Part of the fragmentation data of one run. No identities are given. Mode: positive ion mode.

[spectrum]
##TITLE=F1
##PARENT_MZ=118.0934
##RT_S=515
74.0608 39.4
88.9331 33.3
105.0407 100.0

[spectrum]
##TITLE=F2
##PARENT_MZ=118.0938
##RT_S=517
86.0934 86.7
102.0305 66.7
108.0451 60.0
109.8555 40.0
113.9638 100.0
115.0450 46.7

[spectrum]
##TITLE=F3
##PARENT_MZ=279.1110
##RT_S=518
118.0660 16.9
128.0596 16.4
134.9742 29.5
136.9537 15.9
139.0488 16.4
147.0305 15.9
149.0241 100.0
153.9575 72.0
158.9823 15.9
159.1889 15.5
159.9740 15.5
165.9891 15.9
171.0356 23.7
173.0403 15.5
173.0559 24.6
173.0630 24.6
176.9831 85.5
177.0179 19.3
178.9983 22.7
194.9905 37.2
196.0072 22.7
201.0376 24.6
201.0488 20.3
203.0004 18.8
219.0563 42.5
238.0584 24.6
254.9885 15.9
279.1132 21.7

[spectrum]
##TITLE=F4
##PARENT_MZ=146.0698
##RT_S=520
92.0537 23.5
100.0746 26.9
117.0188 24.4
117.0569 41.2
117.1480 16.0
118.0672 100.0
118.1159 19.3
118.9676 20.2
121.9634 17.7
126.9240 19.3
135.0080 23.5
137.0397 20.2

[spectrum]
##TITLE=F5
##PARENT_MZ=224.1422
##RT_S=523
77.0406 15.6
79.0530 8.8
91.0539 48.9
92.0655 11.7
93.0433 4.3
93.0696 28.3
93.0788 5.6
94.0709 5.9
95.0385 5.0
102.0460 5.2
103.0567 6.1
103.0692 5.6
108.0563 5.0
114.9760 7.0
119.0495 10.0
120.0588 4.5
121.0646 21.5
132.9667 4.5
144.0811 4.7
148.9598 6.3
155.0081 5.0
163.0391 11.1
165.0558 100.0
165.0949 5.9
166.0604 9.1
170.0389 4.8
191.0094 4.8
206.0777 4.8

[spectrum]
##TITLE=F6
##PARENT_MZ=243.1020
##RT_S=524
80.0502 26.5
89.9624 22.3
93.0684 23.1
98.0937 22.3
116.0487 28.1
116.9658 26.5
120.0789 32.2
130.0686 63.6
131.9730 23.1
133.9570 24.8
143.0612 24.8
147.0658 27.3
148.0085 24.0
159.9688 96.7
166.0384 23.1
170.0721 41.3
172.0871 23.1
177.9519 29.8
179.0236 28.9
187.9708 24.0
190.9586 26.5
191.1216 28.9
199.1056 27.3
201.9192 24.8
214.1254 23.1
216.0767 100.0
217.0789 23.1
233.0046 27.3

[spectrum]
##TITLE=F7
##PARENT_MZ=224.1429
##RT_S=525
81.0573 5.7
89.0356 7.2
89.0457 7.2
90.0481 6.7
91.0541 55.5
91.0657 12.6
91.9391 6.4
92.0625 8.7
93.0695 100.0
94.0704 26.2
102.0491 7.4
103.0550 14.1
109.1027 6.4
118.0411 5.2
119.0488 9.9
121.0284 21.5
121.0646 56.0
135.0453 6.4
154.0490 7.2
155.9721 6.9
163.0361 9.2
165.0512 92.1
165.0753 6.7
165.1992 4.9
166.0580 23.8
184.9586 5.2
185.0502 6.9
187.1196 7.4

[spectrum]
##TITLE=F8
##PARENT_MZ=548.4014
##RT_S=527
89.0616 7.6
119.0929 7.0
133.0858 8.6
133.1044 8.4
170.0629 7.6
182.0182 6.8
182.1339 7.2
184.0729 10.1
187.0631 7.2
187.1280 7.4
219.0433 7.4
219.1000 7.2
270.9689 6.8
273.0999 8.2
277.0453 6.8
285.1788 6.8
290.2065 14.6
293.1906 11.2
331.0255 7.2
413.9751 7.0
425.2766 7.8
429.1930 7.8
475.9535 7.2
494.9963 7.2
508.4615 7.4
531.3372 100.0
532.3329 16.0
532.3513 15.6

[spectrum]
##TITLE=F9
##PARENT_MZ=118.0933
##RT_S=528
74.9368 55.6
98.0361 100.0
103.1065 80.6
107.8781 36.1
111.9804 80.6
113.9638 66.7

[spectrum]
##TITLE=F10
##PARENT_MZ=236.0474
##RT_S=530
88.9692 20.9
91.0547 22.4
97.0066 19.4
105.0336 20.9
106.9920 46.3
123.0223 22.4
125.0012 100.0
130.9760 23.9
133.0602 20.9
139.0181 20.2
144.9644 17.9
158.9649 47.8
161.9804 17.9
165.0340 22.4
167.0183 22.4
175.9847 18.7
176.9832 56.7
177.0525 20.2
179.0707 23.1
183.0813 20.2
191.9012 20.9
193.9893 23.9
194.0234 24.6
199.9965 23.9
204.9432 19.4
206.9885 17.9
219.0524 24.6
219.8756 18.7

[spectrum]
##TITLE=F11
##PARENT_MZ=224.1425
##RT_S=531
77.0371 7.0
82.0638 6.1
90.9817 6.6
91.0566 60.3
92.0581 12.9
93.0693 42.3
94.0412 5.0
102.9635 5.3
117.0668 5.9
119.0511 21.1
120.0571 5.7
120.0732 12.3
121.0628 25.9
122.0344 7.0
122.0672 12.1
129.1411 7.7
135.0453 5.3
136.0434 10.7
149.0234 12.3
149.0327 6.6
153.9578 5.0
158.9746 5.3
165.0550 100.0
166.0542 12.3
180.0101 6.1
183.9606 7.9
193.0778 5.5
196.9836 5.9

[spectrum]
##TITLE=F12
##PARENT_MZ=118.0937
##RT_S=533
71.9537 27.8
91.0912 63.9
94.0932 47.2
105.0351 100.0
111.9675 58.3

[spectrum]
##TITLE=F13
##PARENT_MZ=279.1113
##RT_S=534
118.9418 14.8
121.0353 8.8
127.0534 8.5
133.0215 31.2
136.9545 16.4
148.9841 11.2
149.0229 100.0
150.0229 8.5
153.9552 21.6
153.9659 13.4
161.9784 8.8
167.0143 11.0
167.0323 14.5
171.0336 11.8
173.0464 24.4
173.9558 8.5
176.9865 51.8
177.0066 13.7
177.9785 10.1
195.9962 17.3
201.0480 25.2
202.9979 12.6
205.0143 14.2
219.0567 67.9
219.0773 13.7
219.9755 9.3
245.1413 9.0
246.0602 10.7

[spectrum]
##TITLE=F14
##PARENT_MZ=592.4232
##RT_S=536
89.0566 23.7
95.0564 14.4
99.9950 13.1
121.0808 16.5
133.0827 26.3
171.1346 12.7
174.9991 14.8
177.1340 13.6
201.1173 13.1
223.9759 14.8
226.0333 13.1
312.0081 12.7
327.1571 12.7
332.9724 14.8
365.1717 12.7
373.8140 13.1
425.2753 22.0
443.9869 15.3
487.3172 17.4
538.2292 15.3
542.7883 14.4
567.7635 16.1
575.3494 84.8
575.3641 100.0
576.3446 26.3
576.3622 42.4
590.2665 22.9
592.4250 15.3

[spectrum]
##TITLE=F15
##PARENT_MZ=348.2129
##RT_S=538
94.0635 10.1
106.0630 32.2
115.0515 15.8
116.0586 10.4
118.0652 80.4
120.0806 16.7
121.1010 10.1
130.0652 19.6
132.0433 18.3
132.0785 25.2
136.0595 15.1
137.0738 11.4
144.0791 40.1
146.0641 24.0
158.0954 12.9
160.1038 12.0
191.1703 12.0
202.1223 100.0
203.1294 65.9
204.9980 10.7
212.8795 10.4
219.1450 26.2
266.8969 16.4
281.9437 12.0
312.7088 10.4
330.1515 12.6
330.1738 14.5
331.1620 11.4

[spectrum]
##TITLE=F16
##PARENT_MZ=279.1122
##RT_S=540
90.9452 14.2
104.0506 16.4
128.0613 14.7
130.0910 15.6
132.9879 14.7
139.0235 15.6
149.0206 85.3
154.0786 26.7
159.0383 26.7
164.0607 20.0
171.0345 23.1
176.9852 100.0
177.0036 14.7
179.0101 23.6
194.9917 30.7
196.0094 13.8
197.0115 14.2
199.0408 14.2
201.0446 22.7
201.0544 14.2
202.0302 16.4
212.0004 15.1
215.0380 14.2
217.0451 13.8
218.1719 15.1
219.0593 67.1
220.0662 29.8
275.1147 16.4

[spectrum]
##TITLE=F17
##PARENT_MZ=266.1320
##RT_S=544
92.0507 17.5
104.9661 21.7
105.0665 18.2
116.0669 17.5
121.0841 18.9
137.0702 21.0
148.9879 20.3
149.0607 21.7
152.9660 21.0
153.9559 25.2
156.0294 23.1
156.9851 23.8
168.9388 17.5
175.0877 100.0
176.8977 18.9
179.0543 18.2
184.0042 20.3
187.0736 21.0
194.0042 18.9
195.1124 25.2
195.9901 27.3
196.1294 19.6
204.1113 22.4
205.0878 24.5
209.8848 20.3
224.9335 44.8
224.9896 28.0
234.9504 23.8

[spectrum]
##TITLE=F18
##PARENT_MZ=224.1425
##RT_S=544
79.0521 5.5
87.0206 4.6
91.0545 40.8
92.0537 5.3
92.0610 4.5
93.0678 62.5
94.0742 9.1
95.0489 5.0
103.0666 9.5
107.0498 5.3
109.1027 4.5
119.0516 25.0
120.0454 4.6
120.0537 5.5
121.0661 46.7
126.0735 5.7
135.0453 6.0
139.0596 4.8
141.9337 4.8
156.9084 4.8
163.0772 4.8
164.0580 5.0
165.0553 100.0
166.0584 28.1
171.1646 4.6
173.0222 4.5
196.0758 4.3
208.9932 4.3

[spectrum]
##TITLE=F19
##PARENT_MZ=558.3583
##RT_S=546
118.0885 9.7
143.0284 52.2
169.0653 23.5
170.1128 7.2
183.0859 10.7
196.1444 6.8
201.0921 64.2
202.0845 6.6
202.1051 28.8
282.9633 9.1
336.1813 6.8
339.8824 7.2
340.9388 7.4
421.0411 7.6
489.5856 7.4
496.3157 40.9
496.4073 7.2
497.3227 20.4
497.3514 8.4
514.3314 100.0
515.3291 33.1
515.3497 34.6
525.2777 7.0
533.9122 6.6
534.6199 6.6
540.1066 7.2
540.3110 6.8
543.9230 7.4

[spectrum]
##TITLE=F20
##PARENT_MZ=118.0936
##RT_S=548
87.0492 44.5
107.9386 48.2
113.9638 100.0

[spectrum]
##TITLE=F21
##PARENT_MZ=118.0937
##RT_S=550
70.0895 35.7
88.0418 92.9
105.0383 100.0
105.8510 42.9
111.0477 35.7

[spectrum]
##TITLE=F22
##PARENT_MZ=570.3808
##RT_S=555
79.0589 3.8
86.0991 3.9
132.0961 3.8
136.0416 3.5
156.0639 3.7
172.9860 3.7
183.9897 3.5
184.0718 100.0
184.0938 9.8
184.1056 8.6
185.0719 5.4
198.9436 3.9
217.0857 4.2
229.1427 7.6
245.0503 3.7
285.1090 3.5
289.8589 3.5
351.2557 5.3
369.2404 3.6
369.2698 6.3
375.8323 3.5
383.1863 3.5
452.2406 4.2
471.2163 3.6
510.7284 3.8
535.3245 3.7
552.3212 6.5
568.8511 3.6

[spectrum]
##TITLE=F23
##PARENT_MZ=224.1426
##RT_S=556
79.0535 5.1
91.0543 49.1
92.0625 4.7
93.0695 52.7
94.0709 4.9
95.0460 10.1
103.0504 15.0
103.0738 6.3
104.0600 5.5
107.0656 5.9
115.9548 4.7
119.0500 19.4
119.0612 6.1
119.9330 5.5
121.0630 30.5
121.0976 5.7
122.0704 8.2
133.9748 4.9
149.0215 5.3
152.9982 5.3
155.9740 4.9
164.0423 5.7
165.0561 100.0
165.1284 4.7
166.0586 12.0
178.1194 5.1
217.8939 5.7
218.0724 6.5

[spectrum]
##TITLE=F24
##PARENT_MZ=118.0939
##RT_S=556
91.0532 85.7
93.0064 52.4
94.9520 26.2
113.9662 100.0

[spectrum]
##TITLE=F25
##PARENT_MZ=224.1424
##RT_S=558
77.0376 11.0
79.0399 4.8
79.0527 14.1
80.0584 5.3
89.0399 7.0
91.0536 67.9
93.0690 53.9
94.0739 5.7
95.0475 8.1
103.0521 7.0
107.0450 5.1
118.0378 5.5
119.0501 9.9
120.0588 8.3
121.0636 40.2
121.1010 6.2
143.9672 5.9
145.0714 7.5
151.0240 6.6
165.0241 5.1
165.0564 100.0
165.0792 5.9
166.0602 7.5
167.0915 6.4
176.0497 6.4
179.1485 7.7
200.9806 7.9
212.0093 5.7

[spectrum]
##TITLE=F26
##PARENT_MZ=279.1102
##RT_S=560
88.9649 11.3
105.9565 11.3
118.0894 13.6
131.0583 9.3
131.9730 9.3
132.9905 21.2
147.1270 9.9
149.0238 100.0
159.1155 9.9
173.0532 44.9
176.0050 9.9
176.9842 35.4
177.9798 13.9
177.9879 20.9
178.9999 34.2
184.0902 14.8
188.2164 10.2
194.1364 10.4
194.9967 28.1
201.0475 19.1
202.9974 10.2
203.0976 15.7
205.0155 9.6
209.9791 9.9
219.0569 26.7
232.1723 11.3
232.1921 9.6
246.0893 22.9

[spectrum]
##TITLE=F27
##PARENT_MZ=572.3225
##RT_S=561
106.0527 7.4
155.0109 8.8
177.1033 6.8
184.0733 64.2
184.0844 20.4
185.0710 7.4
186.0876 9.4
258.1033 8.3
263.0471 6.4
277.2110 7.0
285.8089 10.3
309.1094 10.3
309.1430 8.5
313.2732 10.1
351.2678 9.9
376.3221 7.4
396.1407 10.5
414.1487 15.1
436.1705 10.1
452.2192 7.4
470.8608 7.2
481.9134 6.6
533.1237 6.2
537.2673 6.1
552.3308 18.8
569.8337 6.4
570.3422 100.0
570.4164 7.5

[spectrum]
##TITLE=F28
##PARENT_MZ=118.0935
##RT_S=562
76.9324 74.4
83.9297 51.3
91.0620 38.5
92.0493 82.1
96.0065 79.5
98.9324 48.7
105.0367 97.4
108.0579 100.0
113.9638 84.7
114.0668 33.3
115.9713 53.9

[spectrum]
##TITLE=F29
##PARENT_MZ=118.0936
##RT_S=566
92.9252 35.7
98.9278 53.6
103.1360 57.1
108.9381 100.0

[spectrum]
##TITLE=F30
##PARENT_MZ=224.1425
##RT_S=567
79.0517 10.0
89.9624 5.6
91.0554 48.1
93.0688 84.0
98.9324 6.4
102.0444 5.0
102.9635 6.0
107.0498 7.0
114.9711 4.8
117.0569 6.8
119.0520 11.8
119.0645 11.0
120.0722 5.4
121.0656 46.7
122.0682 5.4
124.0261 5.0
128.0614 5.0
132.0926 4.8
134.0970 5.0
146.9730 6.0
154.0623 7.3
163.1339 6.0
164.9534 6.0
165.0547 100.0
165.0792 6.8
166.0564 15.8
167.0578 7.3
171.0105 5.8

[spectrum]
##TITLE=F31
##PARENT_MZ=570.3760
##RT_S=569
109.0987 28.0
130.0456 19.6
140.0687 16.4
141.1051 18.5
162.1070 16.9
166.0858 16.9
168.0605 17.5
184.0395 19.6
184.0712 100.0
184.0869 28.6
184.1080 20.6
227.0102 17.5
232.0965 16.4
267.0246 18.0
280.9267 16.9
304.9985 17.5
310.8410 16.9
316.1236 21.7
412.0090 16.4
425.9334 18.5
466.0896 23.8
472.9459 21.2
509.2220 17.5
509.8922 23.8
510.9128 18.5
531.2626 18.5
552.3153 51.8
552.3334 24.3

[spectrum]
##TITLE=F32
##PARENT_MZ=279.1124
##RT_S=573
118.0827 10.9
128.0596 11.5
136.9529 42.4
147.1215 12.7
148.9888 20.6
149.0233 100.0
150.9920 10.3
153.9581 23.0
154.0784 13.6
154.9605 16.4
158.9729 21.8
167.0306 27.3
176.9850 89.1
177.9838 38.2
179.0011 14.6
180.9809 12.4
183.0273 16.7
183.0312 23.9
196.0016 12.7
197.9301 10.6
200.0011 23.6
201.0500 14.6
203.9944 10.9
204.0159 11.2
219.0523 53.6
219.0550 59.4
220.0636 11.8
274.8965 10.9

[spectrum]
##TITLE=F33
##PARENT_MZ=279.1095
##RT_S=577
93.0698 10.7
93.0935 9.2
133.0161 14.6
136.9547 14.6
149.0242 100.0
150.0230 18.7
153.9591 26.6
154.9614 11.3
157.1078 9.5
158.9752 38.4
158.9862 12.3
171.0331 14.6
173.0482 30.9
176.9846 44.2
177.9779 20.2
177.9813 26.9
179.0040 12.3
183.0352 18.2
184.0947 10.7
188.9426 14.6
194.9961 22.2
201.0463 18.2
203.0038 12.0
208.1023 9.2
219.0535 63.4
221.0269 12.5
238.0509 11.8
242.0687 9.2

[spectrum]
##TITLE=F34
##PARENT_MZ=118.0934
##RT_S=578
87.0035 85.4
90.9145 73.2
90.9481 80.5
91.0532 61.0
99.9904 24.4
105.0351 100.0
111.9853 63.4
114.0456 58.6
115.8938 68.3

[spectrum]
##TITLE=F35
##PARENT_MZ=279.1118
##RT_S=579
114.0276 17.4
118.9434 17.7
121.0300 35.8
136.9529 16.8
143.0267 16.5
143.0429 11.9
149.0224 100.0
149.0346 16.8
153.9550 59.0
162.9617 11.3
167.0895 11.9
168.1479 11.6
171.0335 29.7
173.0363 11.3
173.0494 12.3
176.9830 63.9
177.9801 21.0
179.0019 16.5
179.0252 16.1
180.0005 26.1
183.0333 18.1
194.9884 19.4
201.0445 24.2
202.1107 17.4
203.0007 14.2
219.0586 39.4
236.0358 11.3
255.9233 13.9

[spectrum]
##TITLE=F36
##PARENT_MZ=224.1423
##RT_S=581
91.0545 87.5
91.0751 9.4
92.0537 8.6
92.0620 24.2
93.0686 60.8
94.0752 23.9
103.0567 8.1
119.0395 7.2
119.0530 27.8
120.0566 24.4
121.0639 28.6
122.0564 6.9
129.8606 6.9
129.9758 8.3
142.0104 8.1
149.9761 7.2
152.9925 10.6
155.9740 6.9
163.0367 7.2
165.0557 100.0
165.0694 15.8
166.0582 12.5
171.0085 7.5
177.9111 6.9
204.9563 8.3
206.0844 6.9
207.8947 8.1
222.1902 11.4

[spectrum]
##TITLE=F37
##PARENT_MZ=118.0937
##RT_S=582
107.9480 100.0
114.0423 57.7
115.0515 36.5

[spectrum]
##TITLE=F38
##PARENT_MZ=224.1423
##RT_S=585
77.0377 19.6
79.0549 16.2
91.0515 35.5
91.0569 41.9
92.0639 16.5
93.0610 17.6
93.0693 64.9
113.9622 10.5
119.0485 38.5
119.0678 11.8
121.0634 92.5
121.0791 11.8
125.0271 9.5
131.9747 9.5
132.9597 14.5
133.0285 11.1
139.0759 9.5
151.9888 8.8
155.9778 8.8
156.9812 9.8
161.9745 9.1
165.0548 100.0
165.0831 10.5
166.0647 17.9
179.9752 12.8
188.1093 9.5
196.9750 9.1
222.0465 9.8

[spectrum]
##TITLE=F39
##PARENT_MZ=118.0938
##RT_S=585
96.0080 56.4
96.0950 94.9
105.0383 100.0
111.0686 23.1
116.0372 89.7

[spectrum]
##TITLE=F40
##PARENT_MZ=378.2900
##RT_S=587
98.0664 22.8
120.0840 21.3
147.1029 19.9
148.0979 25.7
153.0740 22.1
163.1349 32.4
176.1411 19.9
176.9873 20.6
187.9393 23.5
197.0932 26.5
203.0977 26.5
208.0272 20.6
216.9774 19.9
217.0676 22.1
221.9803 27.2
233.9074 20.6
274.2177 97.1
286.8954 19.9
287.8841 21.3
292.2328 100.0
298.2008 20.6
308.9197 27.2
310.8815 27.2
318.0699 22.1
318.9633 22.1
322.9564 22.8
329.8262 19.9
378.2916 97.1

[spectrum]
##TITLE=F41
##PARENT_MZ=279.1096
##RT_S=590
99.0695 12.1
111.0444 12.1
121.0235 13.1
128.0666 11.4
132.9952 29.8
135.9433 14.9
149.0231 100.0
150.9469 12.4
153.0721 18.1
153.9563 33.0
158.9750 19.2
162.9725 18.8
171.0385 13.1
176.9857 48.6
177.9781 42.2
178.9736 18.5
178.9929 22.0
179.0030 34.4
194.9958 13.5
196.0015 23.8
197.9904 13.5
211.8956 12.8
219.0578 67.1
220.0503 18.1
220.0607 27.7
221.9894 12.1
238.0498 18.1
238.9445 13.8

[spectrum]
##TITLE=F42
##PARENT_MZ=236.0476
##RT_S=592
84.9595 20.5
98.9994 21.2
117.0585 17.8
118.9426 17.8
122.0614 43.8
124.0397 17.1
125.0021 56.2
126.0528 18.5
132.1067 25.3
135.9470 22.6
135.9720 17.1
138.0325 19.2
149.9798 19.2
151.9982 22.6
152.0246 18.5
167.0776 19.9
171.0285 17.1
176.9872 57.5
177.0018 61.6
177.0607 22.6
177.9744 17.1
193.0226 100.0
195.0461 19.2
202.9974 17.8
209.0109 24.7
218.0114 21.2
223.9484 20.5
232.1268 19.9

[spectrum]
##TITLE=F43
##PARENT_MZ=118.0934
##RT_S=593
78.0928 60.9
87.9068 87.0
103.0536 56.5
111.9902 100.0
113.9655 78.3

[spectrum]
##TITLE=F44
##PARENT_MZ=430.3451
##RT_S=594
118.0862 100.0
119.0874 17.8
121.9668 11.6
169.0383 14.1
178.0540 12.4
192.9098 12.8
194.0703 11.6
232.9578 13.2
260.8544 15.3
261.0967 12.0
272.9325 19.0
277.2161 12.4
287.8685 12.8
296.0054 12.0
304.2210 12.0
321.2585 12.8
327.8137 12.0
333.9556 12.0
347.7964 13.2
360.9278 14.5
368.0765 12.0
370.9397 12.4
380.1836 12.8
381.9198 12.4
392.9108 20.3
414.7261 12.0
428.2350 16.9
428.3063 12.4

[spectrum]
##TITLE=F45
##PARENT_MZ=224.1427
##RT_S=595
77.0373 11.7
79.0568 8.7
84.9595 6.5
85.0272 6.2
85.0343 6.7
91.0537 78.1
92.0537 8.5
93.0702 43.1
93.0848 15.2
93.0935 6.5
94.0709 7.0
97.0096 7.2
102.9713 8.0
103.0544 17.0
108.9125 8.0
119.0531 22.7
121.0656 43.1
122.0310 8.5
135.0489 7.2
140.9942 6.7
143.9598 7.7
163.0361 17.0
165.0553 100.0
165.0672 14.5
174.9668 7.5
177.9581 6.7
184.9565 6.0
202.0193 5.5

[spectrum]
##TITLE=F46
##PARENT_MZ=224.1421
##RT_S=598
77.0371 5.9
79.0549 19.1
91.0537 67.2
93.0690 60.6
93.0776 10.0
94.0727 10.5
95.0743 7.1
97.0096 5.5
102.0460 8.4
103.0550 9.8
107.0498 5.5
117.0685 6.6
120.0545 12.5
121.0638 51.3
121.0789 19.1
122.0682 6.1
126.9309 7.5
127.9990 6.4
155.9691 13.0
158.9746 5.9
163.0355 6.1
165.0565 100.0
166.0598 16.2
177.0423 6.4
178.1226 12.5
184.1122 5.2
193.9872 8.7
222.1354 5.5

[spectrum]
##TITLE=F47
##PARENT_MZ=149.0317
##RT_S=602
78.0062 8.9
84.0420 16.9
86.0352 9.7
88.8624 8.9
90.9028 21.8
91.0328 10.5
95.0519 15.3
102.0352 22.6
111.0235 16.9
121.0280 100.0
126.9206 8.9
127.8865 11.3
128.9881 12.1
131.0470 48.4
132.0574 16.9
133.9535 21.8
147.0899 23.4

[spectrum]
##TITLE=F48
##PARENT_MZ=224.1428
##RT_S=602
79.0556 23.4
91.0474 15.4
91.0543 21.3
91.0629 12.9
93.0700 47.2
94.0383 6.6
94.0739 8.2
95.0475 13.8
102.0444 6.1
104.0600 8.2
119.0460 15.0
120.0772 7.3
121.0631 57.6
122.0699 6.3
131.9747 6.3
132.9685 6.3
132.9843 5.9
138.0955 6.8
155.9912 7.5
163.0381 11.1
165.0558 100.0
171.0525 7.3
187.0233 6.6
195.0996 7.3
201.9344 6.1
206.0778 6.3
219.9460 8.6
222.1115 12.7

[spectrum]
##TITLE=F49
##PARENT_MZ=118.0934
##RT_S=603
97.0096 100.0
99.9506 55.0
106.9579 62.5
111.9820 50.0
113.9785 50.0

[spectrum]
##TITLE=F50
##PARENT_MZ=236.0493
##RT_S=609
97.0066 21.0
103.0415 30.2
105.0681 21.0
115.0499 26.0
121.0319 21.9
125.0037 100.0
125.0193 40.3
130.0788 22.7
136.9484 24.4
150.9901 21.9
152.9944 25.2
160.9650 23.5
166.9886 24.4
170.9904 21.9
175.0214 26.0
175.0721 22.7
176.9799 67.2
177.9376 21.9
177.9764 21.0
178.1235 21.0
190.0016 24.4
194.9777 25.2
203.8795 24.4
212.9487 21.9
220.9460 28.6
222.1309 20.2
223.0238 31.1
225.0631 21.0

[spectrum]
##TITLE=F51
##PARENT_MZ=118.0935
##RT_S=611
83.9353 83.9
90.9452 51.6
91.0532 100.0
94.0026 38.7
96.1251 45.2
105.0257 32.3
108.0372 80.6
111.9837 67.7
113.9638 80.6
